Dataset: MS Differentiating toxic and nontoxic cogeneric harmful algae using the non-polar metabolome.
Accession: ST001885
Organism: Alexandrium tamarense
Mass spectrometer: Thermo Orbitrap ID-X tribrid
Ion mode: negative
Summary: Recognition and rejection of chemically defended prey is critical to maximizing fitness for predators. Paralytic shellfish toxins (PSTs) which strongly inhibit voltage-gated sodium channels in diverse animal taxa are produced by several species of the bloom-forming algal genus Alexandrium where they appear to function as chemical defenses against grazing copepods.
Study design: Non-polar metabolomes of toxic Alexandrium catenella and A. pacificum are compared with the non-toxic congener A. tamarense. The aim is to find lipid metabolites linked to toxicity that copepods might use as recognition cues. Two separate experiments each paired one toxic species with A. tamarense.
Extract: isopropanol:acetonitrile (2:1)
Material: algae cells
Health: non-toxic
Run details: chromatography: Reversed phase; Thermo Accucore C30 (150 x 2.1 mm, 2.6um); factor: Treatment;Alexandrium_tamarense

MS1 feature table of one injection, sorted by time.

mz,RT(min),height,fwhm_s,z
336.859,0.05,3.7e5,5,-
326.830,0.05,1.8e5,5,-
225.897,0.11,9.3e4,9,-
215.869,0.12,1.8e5,10,-
217.866,0.12,1.3e5,10,-
207.837,0.13,1.3e5,15,-
349.944,0.13,8.9e4,11,-
219.846,0.15,9.7e4,17,-
257.820,0.15,7.6e4,5,-
255.823,0.23,8.8e4,20,-
172.830,0.28,1.4e5,38,-
168.836,0.33,1.3e5,18,-
158.975,0.62,1.5e5,22,-
173.926,0.65,1.2e5,23,-
212.911,0.65,8.5e4,11,-
339.916,0.67,4.9e5,2,-
341.913,0.67,4.6e5,2,-
219.846,0.67,3.2e5,2,-
221.843,0.67,2.1e5,2,-
163.897,0.67,1.7e5,7,-
217.866,0.67,1.0e5,3,-
157.863,0.68,4.3e5,3,-
209.834,0.68,3.6e5,2,-
172.842,0.68,2.9e5,2,-
174.840,0.68,2.7e5,2,-
259.817,0.68,2.3e5,2,-
154.869,0.68,2.2e5,2,-
297.869,0.68,2.0e5,2,-
299.866,0.68,2.0e5,2,-
239.761,0.68,1.9e5,2,-
167.834,0.68,1.1e5,3,-
158.847,0.69,3.7e5,2,-
170.833,0.69,2.6e5,38,-
330.915,0.69,9.8e4,7,-
320.888,0.70,1.6e5,2,-
595.260,0.70,1.3e5,3,-
196.911,0.70,7.6e4,2,-
182.930,0.71,3.1e5,6,-
585.232,0.71,1.4e5,8,1
387.133,0.71,7.8e4,9,-
215.033,0.72,4.1e5,10,-
226.966,0.72,3.3e5,9,1
516.084,0.72,1.4e5,8,-
217.030,0.72,1.4e5,11,-
342.943,0.72,8.7e4,6,-
322.886,0.73,2.9e5,4,-
454.927,0.73,2.3e5,7,-
150.947,0.73,1.2e5,7,-
290.957,0.73,1.1e5,5,-
184.868,0.73,1.0e5,3,-
614.900,0.73,8.4e4,7,-
444.898,0.74,4.7e5,6,1
380.905,0.74,4.2e5,7,-
320.889,0.74,3.1e5,6,-
584.813,0.74,2.4e5,5,-
434.869,0.74,2.3e5,6,1
594.842,0.74,2.3e5,6,1
326.920,0.74,2.3e5,6,-
558.878,0.74,1.7e5,6,1
604.871,0.74,1.4e5,8,-
455.928,0.74,1.3e5,6,-
338.792,0.74,1.3e5,4,-
568.907,0.74,1.2e5,6,-
388.876,0.74,1.2e5,5,-
449.082,0.74,9.5e4,8,-
605.872,0.74,9.4e4,5,-
304.825,0.74,9.3e4,4,-
270.893,0.74,9.1e4,5,-
151.947,0.74,8.3e4,7,-
226.903,0.74,7.6e4,4,-
222.969,0.75,4.0e5,6,1
348.821,0.75,3.7e5,5,1
436.867,0.75,3.2e5,4,1
587.811,0.75,2.8e5,5,-
494.886,0.75,2.7e5,6,1
269.892,0.75,2.6e5,6,-
596.839,0.75,2.6e5,6,1
222.815,0.75,2.6e5,4,-
318.889,0.75,2.5e5,5,-
460.805,0.75,2.5e5,4,1
226.809,0.75,2.3e5,4,-
328.917,0.75,2.2e5,6,1
316.891,0.75,2.1e5,5,-
206.908,0.75,1.9e5,6,-
346.824,0.75,1.9e5,5,-
476.826,0.75,1.8e5,4,1
152.973,0.75,1.8e5,6,-
576.782,0.75,1.7e5,5,-
296.851,0.75,1.6e5,5,-
486.855,0.75,1.5e5,5,-
163.002,0.75,1.4e5,6,-
606.868,0.75,1.4e5,7,-
372.873,0.75,1.4e5,6,-
466.797,0.75,1.3e5,4,-
548.851,0.75,1.3e5,6,1
302.828,0.75,1.2e5,5,-
474.036,0.75,1.2e5,9,-
278.791,0.75,1.1e5,4,-
538.822,0.75,1.0e5,3,-
607.869,0.75,1.0e5,5,-
378.847,0.75,9.5e4,3,-
402.123,0.75,9.4e4,8,-
324.883,0.75,9.4e4,6,-
492.828,0.75,9.1e4,2,-
338.946,0.75,9.0e4,7,-
300.846,0.75,8.7e4,6,-
330.761,0.75,7.9e4,4,-
257.897,0.76,4.7e5,6,-
330.917,0.76,4.1e5,6,-
462.802,0.76,3.9e5,4,1
586.810,0.76,3.8e5,5,-
233.845,0.76,3.7e5,4,-
238.835,0.76,3.6e5,4,1
588.808,0.76,3.0e5,5,1
310.860,0.76,2.5e5,6,-
332.915,0.76,2.3e5,7,1
357.853,0.76,2.2e5,5,-
232.998,0.76,2.1e5,10,-
298.849,0.76,1.7e5,6,-
540.819,0.76,1.6e5,4,1
426.838,0.76,1.5e5,4,1
585.814,0.76,1.5e5,5,-
290.817,0.76,1.4e5,4,-
286.822,0.76,1.3e5,4,-
390.934,0.76,1.2e5,9,-
320.732,0.76,1.2e5,4,-
502.857,0.76,1.2e5,4,-
340.789,0.76,1.1e5,3,-
362.844,0.76,1.1e5,4,-
577.782,0.76,1.1e5,4,-
416.809,0.76,1.1e5,4,-
448.893,0.76,1.1e5,5,-
456.925,0.76,1.0e5,8,-
318.735,0.76,9.5e4,3,-
494.826,0.76,9.5e4,4,-
442.744,0.76,9.4e4,4,-
225.813,0.76,9.1e4,4,-
504.855,0.76,9.1e4,5,-
300.831,0.76,8.7e4,5,-
574.784,0.76,8.5e4,5,-
352.815,0.76,8.2e4,5,-
317.892,0.76,7.9e4,4,-
275.960,0.76,7.9e4,8,-
398.905,0.76,7.8e4,6,-
312.857,0.77,3.5e5,6,1
224.812,0.77,3.3e5,4,-
212.940,0.77,3.0e5,6,-
340.946,0.77,3.0e5,8,1
502.918,0.77,2.9e5,8,-
271.889,0.77,2.6e5,6,-
289.949,0.77,2.5e5,6,1
288.820,0.77,2.0e5,5,-
578.779,0.77,1.7e5,4,1
452.773,0.77,1.7e5,4,1
264.932,0.77,1.5e5,6,-
424.840,0.77,1.5e5,4,-
380.844,0.77,1.5e5,4,-
224.907,0.77,1.4e5,5,-
243.099,0.77,1.4e5,13,-
208.906,0.77,1.3e5,6,-
184.927,0.77,1.3e5,6,-
154.970,0.77,1.1e5,6,-
390.873,0.77,1.1e5,4,-
184.868,0.77,1.0e5,3,-
322.729,0.77,1.0e5,4,-
532.788,0.77,9.7e4,4,-
464.894,0.77,8.9e4,6,-
321.889,0.77,8.9e4,6,-
393.901,0.77,8.7e4,4,-
388.943,0.77,8.4e4,8,-
228.807,0.77,8.2e4,4,-
530.790,0.77,8.0e4,4,-
165.940,0.78,2.9e5,7,-
256.903,0.78,2.2e5,5,-
214.937,0.78,1.7e5,6,-
283.915,0.78,9.6e4,6,-
347.824,0.78,9.1e4,3,-
167.937,0.78,8.4e4,7,-
159.905,0.78,8.1e4,7,-
175.969,0.78,7.9e4,7,-
462.896,0.78,7.6e4,7,-
336.949,0.79,1.3e5,7,-
939.643,0.79,1.2e5,11,-
182.870,0.79,1.1e5,6,-
152.944,0.79,1.0e5,8,-
216.981,0.79,3.6e5,10,-
503.919,0.79,1.3e5,7,-
351.075,0.80,2.8e5,4,-
266.044,0.80,2.7e5,7,-
237.044,0.80,2.5e5,8,-
501.921,0.80,2.4e5,8,-
258.062,0.80,1.9e5,7,-
294.039,0.80,1.8e5,5,-
181.017,0.80,1.2e5,11,-
168.038,0.80,9.9e4,10,-
268.041,0.80,9.0e4,4,-
265.039,0.80,7.8e4,4,-
264.052,0.81,3.7e5,6,-
407.112,0.81,2.4e5,7,-
488.310,0.81,2.3e5,6,-
220.098,0.81,1.9e5,6,-
167.002,0.81,1.9e5,8,-
166.833,0.81,1.5e5,6,-
299.866,0.81,1.4e5,6,-
276.954,0.81,1.4e5,11,-
293.080,0.81,1.4e5,4,-
441.133,0.81,1.3e5,3,-
209.944,0.81,1.2e5,5,-
297.870,0.81,1.1e5,9,-
207.007,0.81,8.6e4,3,-
204.792,0.81,7.7e4,3,-
361.142,0.82,4.6e5,5,1
379.116,0.82,4.5e5,6,-
307.096,0.82,3.9e5,6,-
391.153,0.82,3.2e5,6,-
173.030,0.82,3.2e5,14,-
326.065,0.82,2.8e5,7,-
341.124,0.82,1.9e5,7,-
393.123,0.82,1.8e5,7,-
310.070,0.82,1.7e5,11,-
434.195,0.82,1.6e5,6,-
381.113,0.82,1.4e5,7,-
309.093,0.82,1.4e5,4,-
253.109,0.82,1.3e5,7,-
401.137,0.82,1.3e5,8,-
329.012,0.82,1.2e5,3,-
280.047,0.82,1.2e5,4,-
331.009,0.82,1.2e5,6,-
246.114,0.82,1.2e5,3,-
263.070,0.82,1.1e5,3,-
365.101,0.82,1.1e5,4,-
466.186,0.83,3.6e5,6,-
373.142,0.83,2.7e5,7,-
415.138,0.83,2.6e5,5,-
349.106,0.83,1.6e5,6,-
517.186,0.83,1.5e5,8,-
489.190,0.83,1.4e5,9,-
468.183,0.83,1.4e5,6,-
525.168,0.83,1.4e5,6,-
349.142,0.83,1.2e5,6,-
759.360,0.83,1.2e5,9,-
433.118,0.83,1.1e5,7,-
389.155,0.83,1.1e5,3,-
461.159,0.83,1.0e5,7,-
399.122,0.83,9.9e4,7,-
375.181,0.83,9.9e4,11,-
328.062,0.83,9.8e4,3,-
279.064,0.83,9.1e4,2,-
749.331,0.83,8.9e4,3,-
295.119,0.84,3.7e5,7,-
423.143,0.84,3.1e5,7,-
371.127,0.84,2.4e5,6,-
731.321,0.84,2.4e5,6,1
402.917,0.84,1.7e5,11,-
409.127,0.84,1.6e5,6,-
406.128,0.84,1.6e5,6,-
387.122,0.84,1.6e5,7,-
343.116,0.84,1.5e5,6,-
777.326,0.84,1.4e5,6,-
763.311,0.84,1.3e5,8,-
361.165,0.84,1.3e5,9,-
369.111,0.84,1.1e5,4,-
164.839,0.84,1.0e5,5,-
345.147,0.84,1.0e5,3,-
187.083,0.84,9.9e4,11,-
335.127,0.84,9.8e4,4,-
409.119,0.84,9.6e4,7,-
332.150,0.84,9.4e4,3,-
447.143,0.84,9.3e4,4,-
436.192,0.84,8.3e4,3,-
309.111,0.84,8.0e4,5,-
419.184,0.84,7.6e4,8,-
507.157,0.85,4.5e5,6,1
421.128,0.85,3.8e5,6,1
393.132,0.85,3.0e5,5,-
483.180,0.85,2.9e5,6,1
370.151,0.85,2.7e5,6,-
353.137,0.85,2.4e5,4,-
406.136,0.85,2.3e5,7,-
747.315,0.85,2.2e5,6,1
485.196,0.85,2.2e5,6,-
327.120,0.85,2.0e5,8,-
279.124,0.85,2.0e5,7,-
407.148,0.85,2.0e5,8,-
543.134,0.85,2.0e5,7,-
419.148,0.85,2.0e5,6,-
433.200,0.85,1.9e5,5,-
325.085,0.85,1.9e5,4,-
501.191,0.85,1.8e5,6,-
433.164,0.85,1.8e5,7,-
395.127,0.85,1.7e5,3,-
359.163,0.85,1.6e5,6,-
192.067,0.85,1.6e5,7,-
473.195,0.85,1.5e5,8,-
333.111,0.85,1.4e5,6,-
425.174,0.85,1.4e5,6,-
391.116,0.85,1.4e5,6,-
417.169,0.85,1.3e5,3,-
393.155,0.85,1.3e5,9,-
399.158,0.85,1.3e5,7,-
393.168,0.85,1.3e5,6,-
278.908,0.85,1.3e5,7,-
423.135,0.85,1.3e5,9,-
444.224,0.85,1.2e5,7,-
431.184,0.85,1.2e5,8,-
403.117,0.85,1.2e5,7,-
284.134,0.85,1.2e5,5,-
241.108,0.85,1.2e5,7,-
351.121,0.85,1.2e5,4,-
187.098,0.85,1.2e5,7,-
343.131,0.85,1.2e5,6,-
223.098,0.85,1.1e5,8,-
475.175,0.85,1.1e5,6,-
379.153,0.85,1.1e5,5,-
767.297,0.85,1.1e5,10,-
338.125,0.85,1.1e5,3,-
409.164,0.85,1.1e5,4,-
521.154,0.85,1.0e5,5,-
307.119,0.85,9.9e4,8,-
515.170,0.85,9.4e4,8,-
503.206,0.85,9.2e4,9,-
527.164,0.85,9.1e4,4,-
212.057,0.85,9.1e4,7,-
515.207,0.85,9.0e4,7,-
761.295,0.85,9.0e4,7,-
367.140,0.85,8.9e4,9,-
193.916,0.85,8.6e4,5,-
154.869,0.85,8.5e4,6,-
303.101,0.85,8.4e4,4,-
393.150,0.85,8.2e4,4,-
280.905,0.85,8.1e4,4,-
156.866,0.85,8.0e4,7,-
727.334,0.85,7.9e4,9,-
371.163,0.85,7.7e4,13,-
361.106,0.85,7.7e4,7,-
431.148,0.86,4.8e5,7,-
359.150,0.86,4.4e5,8,1
319.155,0.86,2.4e5,9,-
489.304,0.86,2.3e5,6,1
209.834,0.86,2.0e5,8,-
335.150,0.86,2.0e5,8,-
779.305,0.86,1.9e5,4,1
241.758,0.86,1.7e5,6,-
443.185,0.86,1.7e5,6,-
445.164,0.86,1.6e5,8,-
352.140,0.86,1.6e5,7,-
773.339,0.86,1.6e5,8,-
237.114,0.86,1.5e5,7,-
377.137,0.86,1.5e5,6,-
413.174,0.86,1.5e5,7,-
379.176,0.86,1.5e5,9,-
519.157,0.86,1.5e5,7,-
487.175,0.86,1.3e5,6,-
313.130,0.86,1.3e5,8,-
425.159,0.86,1.3e5,6,-
537.149,0.86,1.3e5,7,-
291.101,0.86,1.2e5,6,-
499.175,0.86,1.2e5,7,-
281.140,0.86,1.2e5,8,-
421.119,0.86,1.1e5,6,-
339.077,0.86,1.1e5,3,-
375.121,0.86,1.1e5,7,-
457.164,0.86,1.1e5,7,-
451.138,0.86,1.0e5,7,-
441.169,0.86,1.0e5,4,-
407.184,0.86,9.9e4,7,-
475.211,0.86,9.8e4,8,-
431.157,0.86,9.8e4,7,-
487.211,0.86,9.7e4,7,-
789.334,0.86,9.6e4,11,-
317.116,0.86,9.5e4,3,-
483.216,0.86,9.5e4,10,-
435.179,0.86,9.0e4,8,-
457.200,0.86,8.9e4,8,-
354.096,0.86,8.7e4,5,-
519.202,0.86,8.5e4,4,-
725.318,0.86,8.1e4,7,-
415.190,0.86,7.8e4,6,-
319.095,0.87,4.5e5,7,-
415.153,0.87,3.4e5,6,1
757.344,0.87,2.8e5,7,1
387.158,0.87,2.8e5,6,-
471.180,0.87,2.6e5,7,1
259.119,0.87,2.6e5,7,-
343.139,0.87,2.5e5,7,-
293.140,0.87,2.4e5,8,-
385.142,0.87,2.3e5,6,-
243.124,0.87,2.2e5,6,-
195.103,0.87,2.2e5,6,-
301.085,0.87,2.1e5,5,-
405.169,0.87,1.8e5,6,-
227.060,0.87,1.7e5,9,-
173.435,0.87,1.7e5,13,-
491.162,0.87,1.6e5,7,-
164.927,0.87,1.6e5,3,-
455.185,0.87,1.6e5,12,-
459.180,0.87,1.6e5,8,-
493.159,0.87,1.5e5,7,-
375.158,0.87,1.3e5,6,-
469.201,0.87,1.3e5,7,-
